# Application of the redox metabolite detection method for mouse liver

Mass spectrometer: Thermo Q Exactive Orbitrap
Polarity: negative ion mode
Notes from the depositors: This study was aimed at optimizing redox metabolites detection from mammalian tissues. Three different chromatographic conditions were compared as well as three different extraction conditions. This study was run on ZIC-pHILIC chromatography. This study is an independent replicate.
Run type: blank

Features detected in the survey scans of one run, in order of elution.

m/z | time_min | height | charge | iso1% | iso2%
284.268 | 20.54 | 1.8e4 | - | - | -
159.103 | 20.54 | 1.8e4 | - | - | -
168.013 | 20.54 | 1.7e4 | - | - | -
522.805 | 20.54 | 1.5e4 | - | - | -
352.870 | 20.54 | 1.5e4 | - | - | -
221.118 | 20.54 | 1.3e4 | - | - | -
428.826 | 20.54 | 1.2e4 | - | - | -
178.934 | 20.56 | 1.6e4 | - | - | -
308.883 | 20.56 | 1.5e4 | - | - | -
306.985 | 20.56 | 1.4e4 | - | - | -
163.040 | 20.56 | 1.3e4 | - | - | -
392.835 | 20.59 | 1.3e4 | - | - | -
123.009 | 20.61 | 1.9e4 | - | - | -
255.901 | 20.61 | 1.9e4 | - | - | -
223.077 | 20.61 | 1.6e4 | - | - | -
199.134 | 20.61 | 1.5e4 | - | - | -
410.837 | 20.61 | 1.4e4 | - | - | -
236.105 | 20.61 | 1.2e4 | - | - | -
240.950 | 20.64 | 2.4e4 | - | - | -
169.098 | 20.64 | 2.0e4 | - | - | -
255.919 | 20.64 | 2.0e4 | - | - | -
165.997 | 20.64 | 1.9e4 | - | - | -
410.825 | 20.64 | 1.7e4 | - | - | -
238.128 | 20.64 | 1.6e4 | - | - | -
213.150 | 20.64 | 1.2e4 | - | - | -
233.191 | 20.64 | 1.2e4 | - | - | -
134.973 | 20.66 | 1.8e4 | - | - | -
158.976 | 20.66 | 1.6e4 | - | - | -
368.871 | 20.66 | 1.5e4 | - | - | -
422.858 | 20.66 | 1.4e4 | - | - | -
331.000 | 20.66 | 1.3e4 | - | - | -
406.882 | 20.66 | 1.2e4 | - | - | -
97.030 | 20.66 | 1.2e4 | - | - | -
199.098 | 20.69 | 2.5e4 | - | - | -
137.967 | 20.69 | 1.9e4 | - | - | -
139.015 | 20.69 | 1.7e4 | - | - | -
282.904 | 20.69 | 1.4e4 | - | - | -
207.139 | 20.69 | 1.4e4 | - | - | -
221.155 | 20.69 | 1.2e4 | - | - | -
234.957 | 20.69 | 1.2e4 | - | - | -
